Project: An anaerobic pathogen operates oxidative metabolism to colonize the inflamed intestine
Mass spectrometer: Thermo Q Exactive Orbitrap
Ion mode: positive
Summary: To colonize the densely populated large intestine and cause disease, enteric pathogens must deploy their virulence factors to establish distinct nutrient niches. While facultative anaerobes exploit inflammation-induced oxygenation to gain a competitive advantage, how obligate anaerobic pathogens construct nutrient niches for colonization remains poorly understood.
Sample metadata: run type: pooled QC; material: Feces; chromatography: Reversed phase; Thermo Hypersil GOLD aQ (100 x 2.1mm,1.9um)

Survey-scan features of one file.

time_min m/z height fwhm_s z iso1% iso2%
1.89 348.1765 5.5e5 11 - - -
1.89 132.4867 4.9e5 10 - - -
1.89 273.1191 4.4e5 4 - - -
1.89 636.1991 3.9e5 6 - - -
1.89 202.1075 3.1e5 7 - - -
1.91 194.1395 1.5e6 4 2 14 -
1.91 307.1223 7.1e5 4 1 21 -
1.91 259.0926 5.9e5 4 - - -
1.91 387.2711 5.0e5 4 - - -
1.91 345.1806 4.8e5 7 - - -
1.93 410.1670 2.2e6 6 1 19 -
1.93 273.1444 1.3e6 6 - - -
1.93 159.1493 1.0e6 4 - - -
1.93 154.0500 9.7e5 6 - - -
1.93 186.0762 8.6e5 6 - - -
1.93 333.1766 6.6e5 6 - - -
1.93 230.1375 5.8e5 4 - - -
1.93 342.1294 3.3e5 7 - - -
1.96 285.1558 1.1e6 7 - - -
1.96 285.0830 5.4e5 6 - - -
1.96 183.1129 4.5e5 7 - - -
1.96 178.0725 4.0e5 4 - - -
1.98 168.1232 2.0e6 4 - - -
1.98 182.0813 1.2e6 4 - - -
1.98 150.0551 1.2e6 4 - - -
1.98 288.2030 8.8e5 6 - - -
1.98 347.1923 7.5e5 6 - - -
1.98 108.5448 6.4e5 6 - - -
1.98 274.1761 3.9e5 6 - - -
1.98 108.5472 3.4e5 6 - - -
1.98 351.2026 3.2e5 11 - - -
1.98 176.1051 3.1e5 10 - - -
2.00 269.1132 1.8e6 6 - - -
2.00 221.0921 1.6e6 6 1 13 -
2.00 126.0220 1.1e6 6 - - -
2.00 218.1388 9.7e5 4 - - -
2.00 224.1110 6.7e5 6 - - -
2.00 334.1608 6.0e5 6 - - -
2.00 418.1815 5.6e5 16 - - -
2.00 325.6716 4.0e5 6 - - -
2.00 379.1279 3.8e5 6 - - -
2.00 230.6420 3.7e5 6 - - -
2.00 232.1293 3.4e5 6 - - -
2.03 226.1187 2.1e6 6 - - -
2.03 320.1452 1.5e6 6 1 14 -
2.03 160.0758 1.1e6 4 - - -
2.03 451.2301 8.8e5 4 - - -
2.03 737.3199 8.3e5 6 - - -
2.03 389.2143 6.0e5 4 - - -
2.03 442.1934 5.5e5 19 1 26 -
2.03 369.1640 4.0e5 7 - - -
2.03 203.0816 3.9e5 6 - - -
2.03 377.1919 3.1e5 7 - - -
2.05 213.0870 1.6e6 6 - - -
2.05 85.0849 1.5e6 9 - - -
2.05 206.1023 1.2e6 6 - - -
2.05 299.1349 1.1e6 6 - - -
2.05 214.1187 8.8e5 7 - - -
2.05 276.1554 8.7e5 7 1 13 -
2.05 296.1242 7.7e5 7 1 15 -
2.05 280.1292 6.0e5 4 - - -
2.05 391.1823 5.9e5 10 - - -
2.05 279.1010 5.6e5 6 - - -
2.05 304.1503 4.6e5 6 - - -
2.05 182.1290 4.2e5 6 - - -
2.05 425.2029 4.2e5 6 - - -
2.05 262.1399 4.1e5 6 - - -
2.05 131.0704 3.8e5 6 - - -
2.05 361.2080 3.6e5 7 - - -
2.05 317.1817 3.2e5 6 - - -
2.05 194.0813 3.1e5 4 - - -
2.07 118.0862 2.1e6 16 - - -
2.07 301.1506 8.5e5 6 - - -
2.07 303.1663 7.6e5 6 - - -
2.07 144.0657 7.3e5 6 - - -
2.07 333.1919 7.0e5 6 - - -
2.07 210.1126 4.6e5 9 - - -
2.10 190.1075 2.4e6 10 1 9 -
2.10 239.1027 2.2e6 6 - - -
2.10 325.6847 1.6e6 6 2 32 -
2.10 217.4591 1.3e6 5 - - -
2.10 284.1606 1.1e6 7 1 14 -
2.10 160.1333 8.1e5 6 - - -
2.10 212.1339 5.9e5 6 - - -
2.10 361.1717 5.6e5 9 - - -
2.10 202.1075 3.9e5 6 - - -
2.10 399.1875 3.7e5 6 - - -
2.10 369.1875 3.6e5 5 - - -
2.10 352.1172 3.4e5 6 - - -
2.10 386.6589 3.2e5 13 2 34 -
2.13 204.0869 1.3e6 8 - - -
2.13 253.1184 1.0e6 6 - - -
2.13 294.1814 8.1e5 6 - - -
2.13 159.0766 4.3e5 6 - - -
2.13 188.1283 3.8e5 6 - - -
2.15 180.1020 2.1e6 6 - - -
2.15 337.0795 1.6e6 6 - - -
2.15 318.1660 9.2e5 6 - - -
2.15 310.1397 8.3e5 6 - - -
2.15 306.1659 7.3e5 6 - - -
